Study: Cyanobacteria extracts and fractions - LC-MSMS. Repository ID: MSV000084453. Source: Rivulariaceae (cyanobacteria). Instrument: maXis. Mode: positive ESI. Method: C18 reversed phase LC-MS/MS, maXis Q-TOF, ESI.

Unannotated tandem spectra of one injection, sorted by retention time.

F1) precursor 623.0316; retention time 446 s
287.9321[40]
289.9303[54]
291.9258[40]
331.9428[95]
333.9388[38]
351.9504[71]
393.9620[180]
413.9696[89]
415.9662[95]
455.9821[157]
457.9748[51]
475.9905[174]
477.9851[310]
540.0038[808]
541.0063[106]
558.0144[269]
623.0310[1000]

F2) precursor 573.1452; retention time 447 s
109.0702[14]
121.0704[27]
125.0688[14]
133.0710[15]
147.0930[19]
163.1290[14]
200.9265[15]
222.1162[14]
223.0468[16]
224.0446[32]
282.1089[15]
313.0616[14]
356.0576[14]
357.0580[32]
371.0753[25]
372.0760[15]
387.1189[17]
451.2378[14]
473.4335[20]
570.4302[20]
571.2870[24]
571.3394[24]
571.4173[41]
573.1459[1000]

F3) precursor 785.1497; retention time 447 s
184.0497[10]
355.0596[6]
357.0601[8]
359.0182[11]
361.0187[9]
416.0291[6]
417.0255[7]
767.1436[13]
769.1395[8]
785.1490[1000]

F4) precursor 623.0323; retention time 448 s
289.9294[61]
290.9151[40]
331.9437[87]
351.9506[55]
353.9466[37]
393.9631[169]
395.9595[41]
413.9692[110]
415.9645[128]
455.9827[134]
457.9750[51]
475.9890[175]
477.9846[313]
478.9818[46]
540.0037[895]
541.0072[108]
558.0142[308]
623.0320[1000]

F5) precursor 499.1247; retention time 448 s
90.9423[54]
95.0550[89]
184.8674[51]
237.0609[50]
238.0665[48]
239.0589[51]
302.0459[71]
325.1581[59]
362.0205[57]
437.2542[66]
497.2835[68]
497.3709[83]
499.1255[1000]

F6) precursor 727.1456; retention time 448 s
73.0115[172]
147.0399[345]
149.0198[718]
167.0322[711]
221.0664[513]
225.0251[305]
239.0782[1000]
240.0790[259]
281.0385[366]
284.9964[231]
299.0486[948]
300.0532[220]
344.9667[191]
355.0617[497]
356.0620[181]
400.9763[513]
401.9755[201]
402.9746[226]
415.0299[323]
418.9896[870]
419.9862[232]
420.9861[203]
478.9587[206]
489.0512[341]
490.0519[206]
534.9680[682]
535.9708[344]
536.9667[214]

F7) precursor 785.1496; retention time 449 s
284.9933[5]
357.0486[6]
359.0235[8]
361.0153[6]
767.1348[6]
785.1495[1000]

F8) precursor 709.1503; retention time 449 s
355.0568[12]
356.0606[8]
357.0567[13]
691.1372[13]
692.1445[5]
693.1360[5]
707.1695[23]
709.1503[1000]

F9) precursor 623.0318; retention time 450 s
331.9430[85]
351.9516[53]
393.9618[143]
413.9706[99]
415.9646[98]
455.9825[128]
457.9791[38]
475.9888[140]
477.9852[268]
540.0038[745]
541.0086[87]
558.0164[239]
623.0314[1000]

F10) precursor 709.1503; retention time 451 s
200.9315[8]
223.0431[6]
223.1468[6]
225.0457[6]
227.0140[6]
233.1374[6]
267.9834[6]
299.0496[11]
355.0683[13]
356.0623[15]
357.0572[16]
358.0591[16]
370.2334[6]
372.0957[9]
429.0787[9]
431.0782[6]
586.4508[6]
677.4516[6]
691.1436[13]
705.5126[6]
706.4914[7]
706.9923[6]
707.1683[15]
707.4666[26]
709.1506[1000]

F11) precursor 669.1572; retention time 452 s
119.0575[141]
147.0552[141]
149.0197[217]
191.0871[150]
203.1284[141]
207.0104[173]
223.0501[341]
225.0312[419]
266.9915[139]
281.0406[242]
284.9948[395]
285.9964[166]
299.0456[516]
300.0490[134]
301.0470[157]
341.0067[130]
355.0555[1000]
356.0607[199]
357.0560[395]
359.0175[265]
361.0221[166]
456.3560[211]
502.2830[153]
558.0170[175]
586.4470[262]
622.0247[637]
633.4640[155]
667.4451[289]

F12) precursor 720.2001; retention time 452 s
574.1522[40]
575.1464[127]
576.1499[68]
577.1423[50]
590.1685[295]
591.1671[60]
592.1749[106]
596.1838[1000]
597.1873[331]
598.1859[394]
616.1554[69]
618.1543[52]
619.1390[83]
620.1376[61]
621.1349[46]
634.1637[474]
635.1650[138]
636.1604[270]
637.1678[63]
676.2133[423]
677.2093[200]
678.2042[254]
679.1952[59]
720.1999[934]

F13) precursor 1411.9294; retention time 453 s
123.0542[21]
141.0444[20]
185.0706[19]
594.1682[24]
596.1852[114]
597.1671[37]
598.1865[27]
610.1698[33]
634.1598[20]
656.2189[17]
676.2106[36]
682.1812[81]
684.1822[25]
685.1923[28]
698.2192[52]
699.2208[42]
700.2220[51]
720.1993[339]
721.2021[124]
722.1954[141]
723.1864[28]
724.1935[19]
744.1669[19]
802.1250[18]
1407.9127[68]
1408.9060[104]
1409.9337[76]
1411.9335[1000]

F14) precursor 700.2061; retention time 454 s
539.1456[74]
553.1633[127]
555.1642[83]
564.1536[97]
569.1929[567]
570.1964[180]
571.2006[203]
572.2009[82]
592.1540[262]
593.1594[135]
594.1567[238]
596.1816[162]
597.1575[727]
598.1560[225]
599.1507[374]
600.1544[135]
610.1618[351]
611.1686[298]
612.1666[175]
613.1851[1000]
614.1857[342]
615.1863[483]
616.1864[128]
656.1884[91]
697.5802[89]
698.2096[102]
698.4905[126]
698.5831[97]

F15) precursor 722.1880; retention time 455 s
123.0498[68]
142.9164[57]
383.2099[63]
484.1395[73]
564.1385[88]
575.1506[63]
590.1594[55]
594.1627[152]
596.1860[1000]
597.1862[375]
598.1835[340]
599.1923[138]
613.1858[63]
634.1572[164]
635.1667[79]
636.1614[142]
637.1552[58]
648.1736[52]
655.3958[57]
676.2231[142]
678.2063[78]
687.4753[54]
702.1866[58]
719.4844[104]
719.5272[110]
720.2020[296]
720.5065[51]
722.1940[204]

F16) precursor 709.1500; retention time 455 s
147.0874[18]
165.1039[16]
242.8346[27]
356.0703[19]
357.0563[22]
385.1592[16]
397.3291[17]
681.4056[17]
705.4968[20]
706.4658[22]
706.9739[25]
707.1782[66]
707.2928[133]
707.4490[28]
709.1502[1000]

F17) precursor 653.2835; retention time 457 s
98.9950[72]
147.0908[112]
196.9841[72]
329.0869[406]
330.0839[61]
352.9904[187]
385.1502[56]
409.0592[498]
410.0660[76]
485.0916[69]
541.1542[739]
542.1573[189]
543.1599[59]
570.4458[42]
597.2209[1000]
598.2216[403]
599.2255[146]
651.1520[50]
651.4448[56]
653.2832[731]

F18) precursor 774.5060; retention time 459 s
89.0253[19]
133.0571[22]
142.9106[21]
164.9007[61]
184.0520[19]
262.8744[76]
277.2058[20]
311.2859[25]
413.2660[23]
422.3189[22]
485.3414[22]
522.4025[20]
631.3565[28]
635.1270[74]
636.1230[72]
637.1346[34]
657.5305[21]
754.5323[26]
772.5386[56]
774.5072[1000]

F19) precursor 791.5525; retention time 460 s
172.0789[27]
419.3524[27]
427.3069[25]
511.4131[38]
567.0588[32]
655.3949[26]
730.9893[28]
753.4940[28]
774.4133[28]
788.0621[28]
788.5401[35]
789.5266[30]
791.5541[1000]

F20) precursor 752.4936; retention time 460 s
109.0719[13]
133.0562[15]
142.9110[31]
226.9357[13]
284.9436[12]
429.4085[13]
485.0984[11]
515.0197[13]
559.1379[11]
578.5188[11]
635.1351[11]
657.4937[11]
675.4991[39]
676.5117[11]
748.5321[49]
749.5312[174]
750.5264[32]
752.4929[1000]

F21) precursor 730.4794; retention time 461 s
89.0267[9]
113.0273[7]
133.0589[7]
144.0458[9]
177.0869[10]
224.8641[7]
377.2101[9]
415.2603[8]
512.4154[8]
589.1654[8]
665.3484[7]
697.3727[7]
704.7137[8]
716.6284[7]
727.4910[12]
728.5153[21]
730.4778[1000]

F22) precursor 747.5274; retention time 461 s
184.0480[18]
184.8680[16]
308.1395[17]
709.9919[16]
744.4865[17]
744.5450[22]
745.5285[20]
747.5266[1000]

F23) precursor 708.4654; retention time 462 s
133.0571[14]
144.0526[10]
166.0657[6]
177.0901[7]
178.0960[6]
200.1172[5]
221.1259[5]
282.2721[9]
297.2994[5]
331.1657[5]
421.2270[9]
511.4097[9]
523.4871[6]
704.4961[8]
704.5656[5]
705.5037[61]
705.9854[5]
706.3315[5]
706.4646[14]
706.5042[27]
708.4648[1000]

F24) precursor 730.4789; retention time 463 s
89.0280[35]
283.0897[32]
341.1109[26]
346.7816[23]
406.3284[25]
528.4111[25]
610.1581[32]
613.1716[35]
627.1165[30]
669.4697[29]
698.1992[34]
699.2180[32]
727.1473[49]
727.4924[45]
728.1558[61]
728.3462[34]
728.4796[43]
728.5402[25]
730.4785[1000]

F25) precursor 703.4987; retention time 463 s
226.9304[46]
524.1383[50]
540.1354[64]
541.1405[49]
552.1428[36]
555.1624[156]
556.1692[87]
560.1342[39]
568.1696[41]
593.1496[42]
594.1525[474]
595.1514[227]
596.1590[129]
597.1612[90]
598.1604[38]
599.1554[759]
600.1588[578]
601.1538[75]
612.1616[422]
613.1677[275]
614.1662[76]
658.1698[60]
699.9759[48]
700.2217[120]
700.4980[86]
701.2173[96]
701.4814[50]
703.4976[1000]

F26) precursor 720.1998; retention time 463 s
530.1489[43]
575.1511[196]
576.1472[68]
577.1475[68]
578.1420[68]
590.1732[273]
591.1737[107]
592.1642[74]
598.1327[34]
616.1555[93]
617.1467[59]
618.1548[36]
619.1428[81]
620.1532[39]
634.1595[619]
635.1663[234]
636.1588[255]
637.1622[81]
676.2109[344]
677.2112[196]
678.1605[50]
678.2109[153]
679.2162[87]
680.1487[39]
686.4504[114]
686.9515[96]
717.4581[50]
720.1982[1000]

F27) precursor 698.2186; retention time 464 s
538.1410[87]
539.1460[53]
553.1653[185]
554.1714[53]
555.1649[108]
566.1705[43]
580.1530[64]
592.1523[429]
593.1557[210]
594.1577[206]
595.1565[100]
596.1616[58]
597.1547[1000]
598.1566[360]
599.1542[501]
600.1564[118]
610.1640[563]
611.1666[230]
612.1646[325]
613.1677[101]
656.1744[48]
698.2183[138]

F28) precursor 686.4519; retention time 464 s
133.0583[14]
166.0661[9]
188.0811[5]
333.1854[6]
355.0594[6]
377.2070[7]
485.1144[5]
631.3685[7]
683.4280[10]
686.4506[1000]

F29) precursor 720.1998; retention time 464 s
142.9126[81]
573.1682[65]
575.1434[257]
577.1436[95]
578.1483[64]
590.1708[357]
591.1766[131]
592.1712[166]
593.1720[75]
598.1375[98]
616.1454[80]
619.1464[118]
620.1520[68]
634.1638[594]
635.1589[299]
636.1637[301]
637.1600[75]
676.2084[419]
677.2207[211]
678.2089[317]
679.2018[81]
686.4575[430]
686.8437[73]
686.9497[251]
687.4443[143]
717.5051[95]
718.4781[101]
720.1993[1000]

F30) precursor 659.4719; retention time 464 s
80.9138[14]
133.0614[13]
142.9152[18]
144.0525[25]
177.0887[28]
236.2223[14]
284.9943[24]
287.0073[13]
333.1753[13]
344.7786[17]
350.2951[35]
355.0590[27]
356.0657[14]
357.0507[21]
368.3029[14]
457.3127[14]
463.2486[20]
475.0024[14]
583.3760[15]
656.4094[17]
656.5014[18]
656.5445[22]
657.4034[39]
659.4728[1000]

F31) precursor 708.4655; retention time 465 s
180.0885[54]
200.9330[120]
451.3365[54]
474.6560[54]
637.1456[57]
664.4362[120]
705.4358[75]
705.5108[87]
706.4337[61]
706.5238[55]
708.4648[1000]

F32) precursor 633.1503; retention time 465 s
223.0454[18]
224.0457[10]
225.0416[11]
227.0226[6]
266.9851[6]
284.9958[10]
285.9966[7]
286.9953[8]
299.0488[11]
300.0484[6]
301.0475[11]
355.0599[21]
356.0612[21]
357.0578[36]
358.0591[11]
361.0149[9]
373.0920[11]
633.1506[1000]

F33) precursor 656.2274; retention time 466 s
73.0096[84]
149.0205[85]
167.0334[88]
211.0031[132]
223.0454[363]
224.0470[165]
225.0350[127]
239.0774[115]
266.9869[116]
284.9963[380]
286.0011[90]
297.0687[74]
299.0510[354]
300.0478[109]
341.0077[78]
355.0612[1000]
356.0629[329]
357.0628[220]
359.0227[240]
371.0956[353]
372.0937[92]
429.0827[188]
430.0892[84]
467.0968[198]
469.1038[75]
541.1184[151]
542.1226[119]
615.1447[84]

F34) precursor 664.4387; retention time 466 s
97.0693[9]
144.0515[10]
146.8885[9]
166.0664[15]
184.8681[10]
223.0487[12]
226.0450[11]
289.1430[9]
326.0461[10]
335.2484[12]
359.0694[9]
360.0483[15]
380.2420[9]
424.9218[9]
445.0244[13]
560.3082[9]
585.4008[10]
585.4520[16]
586.4524[9]
622.0374[30]
638.0197[9]
652.0745[9]
654.0657[10]
661.4128[13]
661.6048[14]
662.4548[12]
662.6056[9]
664.4368[1000]

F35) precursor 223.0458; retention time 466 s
73.0106[44]
150.9993[63]
169.0115[71]
190.9804[763]
191.9810[106]
192.9782[54]
196.9559[49]
207.0129[969]
208.0137[136]
208.9923[1000]
209.9930[156]
210.9897[90]

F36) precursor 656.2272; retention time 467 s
149.0195[89]
167.0312[96]
211.0012[66]
221.0663[65]
223.0459[326]
224.0473[74]
225.0270[137]
239.0775[111]
266.9841[77]
281.0378[102]
284.9957[263]
285.9956[67]
299.0497[230]
300.0503[96]
301.0481[68]
341.0058[76]
355.0608[1000]
356.0609[330]
357.0589[216]
358.0604[75]
359.0200[147]
360.0199[64]
371.0925[284]
372.0939[74]
429.0832[106]
430.0818[67]
467.1014[129]
541.1177[86]

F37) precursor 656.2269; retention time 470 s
167.0316[114]
223.0460[373]
224.0471[83]
225.0276[98]
239.0787[97]
266.9852[74]
281.0356[114]
284.9964[304]
285.9955[94]
299.0491[263]
300.0489[87]
341.0084[85]
355.0609[1000]
356.0601[429]
357.0608[213]
359.0180[196]
360.0175[103]
371.0937[248]
372.0950[89]
373.0881[69]
429.0833[109]
445.1185[93]
467.0978[148]
468.0981[84]
541.1168[169]
542.1217[60]
543.1237[76]
615.1391[62]

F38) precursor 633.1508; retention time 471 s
73.0108[7]
223.0456[21]
224.0463[11]
225.0401[13]
227.0238[7]
266.9840[7]
281.0376[5]
283.0354[7]
284.9968[16]
285.9971[9]
286.9949[15]
299.0501[19]
300.0501[13]
301.0474[17]
355.0602[26]
356.0607[25]
357.0587[47]
358.0574[16]
359.0205[6]
360.0197[6]
361.0169[11]
371.0925[5]
373.0897[10]
431.0802[6]
633.1501[1000]

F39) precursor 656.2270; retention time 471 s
147.0414[83]
149.0197[143]
167.0331[93]
210.9979[181]
223.0445[462]
224.0470[145]
225.0239[191]
266.9823[94]
284.9971[258]
297.0679[92]
299.0497[316]
301.0520[75]
303.0046[79]
341.0084[86]
355.0596[1000]
356.0628[501]
357.0578[225]
359.0219[316]
360.0160[78]
371.0942[268]
372.0902[103]
373.0684[109]
429.0855[93]
467.0989[151]
468.0928[83]
541.1182[108]
542.1214[77]
616.1332[77]

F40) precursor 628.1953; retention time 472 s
73.0104[61]
149.0198[45]
167.0316[45]
223.0460[460]
224.0465[97]
225.0254[229]
266.9844[110]
281.0374[156]
284.9966[346]
285.9965[90]
286.9947[62]
297.0706[63]
299.0494[413]
300.0500[108]
301.0479[65]
341.0078[83]
355.0603[1000]
356.0613[339]
357.0589[184]
359.0201[210]
360.0205[73]
361.0180[47]
371.0927[192]
372.0940[61]
373.0819[52]
429.0834[85]

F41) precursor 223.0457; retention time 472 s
73.0102[44]
150.9987[43]
169.0124[66]
190.9804[693]
191.9800[90]
192.9770[67]
196.9554[45]
207.0130[846]
208.0137[88]
208.9928[1000]
209.9932[141]
210.9892[83]

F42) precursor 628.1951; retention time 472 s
73.0105[87]
149.0199[64]
167.0325[66]
207.0127[55]
223.0459[472]
224.0461[94]
225.0257[243]
226.0263[50]
266.9850[131]
281.0377[139]
284.9964[386]
285.9973[106]
286.9955[53]
297.0706[61]
299.0496[458]
300.0502[122]
301.0470[63]
341.0088[88]
355.0600[1000]
356.0621[333]
357.0590[184]
359.0194[217]
360.0190[82]
361.0173[47]
371.0923[186]
372.0922[65]
373.0782[63]
429.0833[81]

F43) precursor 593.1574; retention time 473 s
73.0104[152]
91.0252[77]
147.0395[65]
149.0193[196]
167.0323[173]
221.0659[240]
225.0244[53]
239.0775[378]
240.0793[75]
266.9848[272]
267.9847[78]
281.0378[166]
284.9960[712]
285.9965[187]
286.9941[105]
299.0490[406]
300.0501[125]
301.0486[62]
303.0092[54]
344.9652[65]
355.0604[1000]
356.0608[346]
357.0587[188]
400.9771[90]
401.9761[51]
415.0308[55]
418.9884[168]
419.9860[60]

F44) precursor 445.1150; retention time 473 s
73.0117[279]
91.0245[90]
147.0391[291]
149.0196[615]
150.0207[75]
167.0318[618]
169.0290[55]
184.8655[68]
207.0133[88]
223.0436[130]
225.0258[564]
226.0273[99]
239.0745[81]
266.9855[115]
281.0359[56]
284.9927[122]
299.0497[93]
300.0455[64]
324.9747[149]
325.9743[56]
341.0070[477]
342.0088[165]
342.9872[239]
343.9886[73]
355.0577[79]
359.0192[1000]
360.0186[269]
361.0192[161]

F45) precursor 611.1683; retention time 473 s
73.0106[87]
149.0199[63]
167.0321[62]
207.0134[43]
223.0456[392]
224.0463[90]
225.0259[187]
266.9851[161]
281.0369[68]
284.9963[461]
285.9966[100]
286.9938[83]
299.0492[218]
300.0501[60]
303.0075[53]
341.0085[77]
355.0603[1000]
356.0613[359]
357.0583[207]
358.0563[41]
359.0196[219]
360.0183[74]
361.0190[40]
371.0926[203]
372.0926[74]
373.0833[61]
429.0819[59]

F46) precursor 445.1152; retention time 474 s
73.0102[364]
147.0410[290]
149.0193[461]
150.0225[117]
151.0191[66]
167.0325[526]
168.0336[100]
184.8677[138]
207.0131[206]
223.0469[90]
225.0271[624]
226.0236[89]
227.0066[85]
266.9865[120]
284.9976[309]
299.0456[133]
324.9747[224]
325.9740[112]
341.0078[757]
342.0106[198]
342.9899[328]
343.9851[86]
344.9763[129]
355.0591[132]
359.0178[1000]
360.0218[471]
361.0159[201]
443.3316[72]

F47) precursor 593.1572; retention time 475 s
73.0101[138]
147.0398[73]
149.0192[170]
167.0312[116]
221.0662[182]
239.0776[407]
240.0795[114]
266.9836[284]
267.9883[99]
281.0364[206]
284.9967[696]
285.9964[219]
286.9948[114]
299.0489[560]
300.0483[98]
301.0450[94]
303.0079[84]
344.9659[93]
355.0604[1000]
356.0616[395]
357.0583[139]
373.0691[69]
400.9755[151]
415.0296[61]
418.9899[154]
419.9888[73]
563.2611[83]
567.2988[65]

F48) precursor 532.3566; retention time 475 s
153.0295[10]
158.9386[13]
177.0906[21]
184.8689[15]
207.0112[11]
223.0445[12]
284.9976[19]
299.0491[17]
355.0573[48]
511.4122[11]
525.2837[12]
529.4073[22]
530.3961[15]
530.4666[11]
532.3555[1000]

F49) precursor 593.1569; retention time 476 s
73.0109[142]
147.0403[83]
149.0190[233]
167.0314[245]
184.8715[85]
221.0662[266]
222.0684[85]
223.0614[98]
225.0257[105]
239.0777[547]
240.0768[85]
266.9846[256]
267.9889[95]
281.0388[211]
284.9976[925]
285.9984[211]
286.9968[146]
299.0503[496]
300.0501[172]
301.0492[112]
310.2972[86]
344.9662[181]
355.0590[1000]
356.0615[456]
357.0572[238]
400.9779[99]
401.9785[114]
418.9888[213]

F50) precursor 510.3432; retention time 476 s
89.0248[14]
121.0738[11]
133.0591[13]
184.8678[21]
256.2467[30]
283.2477[33]
347.7845[12]
467.3366[11]
507.3759[18]
508.3714[15]
510.3427[1000]

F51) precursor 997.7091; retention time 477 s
199.1115[17]
387.0489[18]
485.1215[17]
511.2374[17]
612.9494[17]
633.1384[70]
634.1459[45]
635.1608[49]
677.1215[18]
995.6757[22]
997.7066[1000]
